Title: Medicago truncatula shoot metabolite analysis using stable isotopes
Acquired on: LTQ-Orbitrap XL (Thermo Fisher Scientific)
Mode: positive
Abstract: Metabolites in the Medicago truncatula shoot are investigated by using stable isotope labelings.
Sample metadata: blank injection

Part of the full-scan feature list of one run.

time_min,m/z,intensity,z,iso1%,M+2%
5.22,115.112,2.3e4,-,-,-
5.22,235.169,1.9e4,-,-,-
5.22,269.248,1.8e4,-,-,-
5.22,133.122,1.4e4,-,-,-
5.22,154.131,1.3e4,-,-,-
5.22,1321.985,1.3e4,-,-,-
5.22,193.086,1.1e4,-,-,-
5.22,239.128,9.9e3,-,-,-
5.22,236.222,9.6e3,-,-,-
5.22,143.070,9.4e3,-,-,-
5.26,139.112,3.4e4,-,-,-
5.26,223.064,2.5e4,-,-,-
5.26,125.096,2.3e4,-,-,-
5.26,1221.991,2.3e4,-,-,-
5.26,405.322,2.1e4,-,-,-
5.26,153.091,1.9e4,-,-,-
5.26,109.101,1.8e4,-,-,-
5.26,200.413,1.3e4,-,-,-
5.26,129.091,1.2e4,-,-,-
5.26,148.097,1.1e4,-,-,-
5.26,301.141,8.9e3,-,-,-
5.30,157.084,2.5e4,-,-,-
5.30,173.078,2.4e4,-,-,-
5.30,145.122,2.3e4,-,-,-
5.30,181.084,2.2e4,-,-,-
5.30,172.019,2.2e4,-,-,-
5.30,175.954,2.1e4,-,-,-
5.30,237.925,2.0e4,-,-,-
5.30,193.131,1.9e4,-,-,-
5.30,129.052,1.7e4,-,-,-
5.30,305.912,1.6e4,-,-,-
5.30,449.360,1.5e4,-,-,-
5.30,342.300,1.3e4,-,-,-
5.30,305.245,1.2e4,-,-,-
5.30,106.992,1.1e4,-,-,-
5.30,195.099,1.1e4,-,-,-
5.30,327.272,1.0e4,-,-,-
5.30,271.188,9.9e3,-,-,-
5.34,1121.998,2.1e4,-,-,-
5.34,229.143,1.1e4,-,-,-
5.38,131.070,2.3e4,-,-,-
5.38,151.075,1.0e4,-,-,-
5.38,256.235,8.9e3,-,-,-
5.38,371.101,8.8e3,-,-,-
5.42,143.107,3.8e4,-,-,-
5.42,269.211,1.2e4,-,-,-
5.42,135.117,1.0e4,-,-,-
5.42,428.382,9.1e3,-,-,-
5.46,139.075,1.4e4,-,-,-
5.46,215.126,1.3e4,-,-,-
5.50,157.122,2.3e4,-,-,-
5.50,255.159,1.1e4,-,-,-
5.54,171.138,3.4e4,-,-,-
5.54,181.122,1.7e4,-,-,-
5.54,220.154,1.2e4,-,-,-
5.54,107.086,8.9e3,-,-,-
5.58,142.976,3.7e4,-,-,-
5.58,101.096,1.8e4,-,-,-
5.58,136.022,1.4e4,-,-,-
5.58,200.409,1.3e4,-,-,-
5.62,159.102,1.8e4,-,-,-
5.62,115.075,1.8e4,-,-,-
5.62,211.133,1.2e4,-,-,-
5.62,276.181,1.1e4,-,-,-
5.62,102.055,1.1e4,-,-,-
5.66,199.169,2.2e4,-,-,-
5.66,152.016,1.5e4,-,-,-
5.66,197.117,1.4e4,-,-,-
5.66,159.113,9.9e3,-,-,-
5.66,149.045,9.7e3,-,-,-
5.70,113.060,1.6e4,-,-,-
5.70,111.039,9.9e3,-,-,-
5.74,130.521,1.4e4,-,-,-
5.74,137.096,1.1e4,-,-,-
5.78,157.086,2.0e4,-,-,-
5.78,235.154,9.1e3,-,-,-
5.82,185.023,4.0e4,-,-,-
5.82,197.154,1.1e4,-,-,-
5.82,272.934,9.2e3,-,-,-
5.86,173.117,1.7e4,-,-,-
5.86,108.988,1.1e4,-,-,-
5.90,200.404,1.2e4,-,-,-
5.90,159.945,9.6e3,-,-,-
5.90,288.922,9.0e3,-,-,-
5.94,187.133,9.3e3,-,-,-
5.98,299.258,1.3e4,-,-,-
6.02,188.128,1.2e4,-,-,-
6.02,176.972,1.1e4,-,-,-
6.02,230.985,9.3e3,-,-,-
6.06,178.036,3.4e4,-,-,-
6.10,215.127,1.2e4,-,-,-
6.10,158.096,9.0e3,-,-,-
6.14,185.154,2.2e4,-,-,-
6.14,227.201,2.0e4,-,-,-
6.14,124.097,1.0e4,-,-,-
6.14,288.922,9.2e3,-,-,-
6.14,371.101,8.9e3,-,-,-
6.18,187.003,1.6e4,-,-,-
6.18,141.127,1.1e4,-,-,-
6.22,241.216,1.4e4,-,-,-
6.26,260.186,2.1e4,-,-,-
6.26,183.138,1.2e4,-,-,-
6.26,119.082,9.6e3,-,-,-
6.26,181.011,9.2e3,-,-,-
6.30,134.987,2.8e4,-,-,-
6.30,308.237,8.9e3,-,-,-
6.34,171.102,2.9e4,-,-,-
6.34,277.180,1.3e4,-,-,-
6.34,360.150,1.2e4,-,-,-
6.38,183.102,2.2e4,-,-,-
6.38,244.154,9.8e3,-,-,-
6.43,160.987,1.8e4,-,-,-
6.43,252.198,1.3e4,-,-,-
6.43,169.937,1.3e4,-,-,-
6.47,180.074,1.0e4,-,-,-
6.51,187.097,1.7e4,-,-,-
6.51,244.227,9.8e3,-,-,-
6.51,334.295,8.8e3,-,-,-
6.55,271.227,2.1e4,-,-,-
6.55,216.159,1.9e4,-,-,-
6.55,274.201,1.8e4,-,-,-
6.55,241.180,1.0e4,-,-,-
6.59,294.264,2.3e4,-,-,-
6.59,213.185,1.7e4,-,-,-
6.59,176.013,1.5e4,-,-,-
6.59,234.170,1.2e4,-,-,-
6.59,237.148,9.2e3,-,-,-
6.63,204.123,2.0e4,-,-,-
6.63,184.969,1.2e4,-,-,-
6.67,329.324,4.1e4,-,-,-
6.71,391.275,1.1e4,-,-,-
6.71,239.164,9.7e3,-,-,-
6.75,200.400,1.2e4,-,-,-
6.79,195.085,2.6e4,-,-,-
6.83,211.169,1.3e4,-,-,-
6.87,232.191,9.0e3,-,-,-
6.87,152.997,9.0e3,-,-,-
6.91,204.159,1.1e4,-,-,-
6.91,1022.004,1.0e4,-,-,-
6.99,175.090,1.8e4,-,-,-
6.99,119.960,9.7e3,-,-,-
7.03,120.981,2.2e4,-,-,-
7.03,228.123,1.5e4,-,-,-
7.03,202.144,1.3e4,-,-,-
7.03,330.327,9.0e3,-,-,-
7.03,197.129,8.9e3,-,-,-
7.07,126.998,1.9e4,-,-,-
7.11,199.988,3.6e4,-,-,-
7.11,118.943,3.5e4,-,-,-
7.11,213.923,3.3e4,-,-,-
7.11,172.977,3.2e4,-,-,-
7.11,246.996,2.6e4,-,-,-
7.11,155.003,1.7e4,-,-,-
7.11,218.139,1.0e4,-,-,-
7.15,218.982,3.8e4,-,-,-
7.15,159.969,3.3e4,-,-,-
7.15,176.971,3.1e4,-,-,-
7.15,316.914,3.1e4,-,-,-
7.15,219.949,3.1e4,-,-,-
7.15,187.964,3.0e4,-,-,-
7.15,250.991,2.5e4,-,-,-
7.15,260.975,2.4e4,-,-,-
7.15,230.984,2.3e4,-,-,-
7.15,263.900,2.3e4,-,-,-
7.15,187.957,2.1e4,-,-,-
7.15,340.010,2.0e4,-,-,-
7.15,397.191,1.8e4,-,-,-
7.15,547.901,1.8e4,-,-,-
7.15,146.938,1.6e4,-,-,-
7.15,200.996,1.6e4,-,-,-
7.15,139.963,1.6e4,-,-,-
7.15,199.133,1.6e4,-,-,-
7.15,151.112,1.5e4,-,-,-
7.15,254.949,1.4e4,-,-,-
7.15,195.083,1.3e4,-,-,-
7.15,216.967,1.3e4,-,-,-
7.15,473.440,1.1e4,-,-,-
7.15,233.980,1.1e4,-,-,-
7.15,180.990,1.0e4,-,-,-
7.15,125.082,9.8e3,-,-,-
7.15,321.912,9.3e3,-,-,-
7.15,230.946,9.0e3,-,-,-
7.19,343.339,1.9e4,-,-,-
7.19,190.002,1.9e4,-,-,-
7.19,178.009,1.8e4,-,-,-
7.19,169.122,1.8e4,-,-,-
7.19,167.107,1.4e4,-,-,-
7.19,200.394,1.3e4,-,-,-
7.19,215.126,1.3e4,-,-,-
7.19,258.206,1.1e4,-,-,-
7.19,236.222,1.1e4,-,-,-
7.19,310.016,1.0e4,-,-,-
7.19,156.014,9.9e3,-,-,-
7.19,182.962,9.8e3,-,-,-
7.19,229.143,9.7e3,-,-,-
7.19,158.154,9.6e3,-,-,-
7.19,179.128,9.5e3,-,-,-
7.19,326.031,9.3e3,-,-,-
7.19,145.086,8.9e3,-,-,-
7.19,215.164,8.9e3,-,-,-
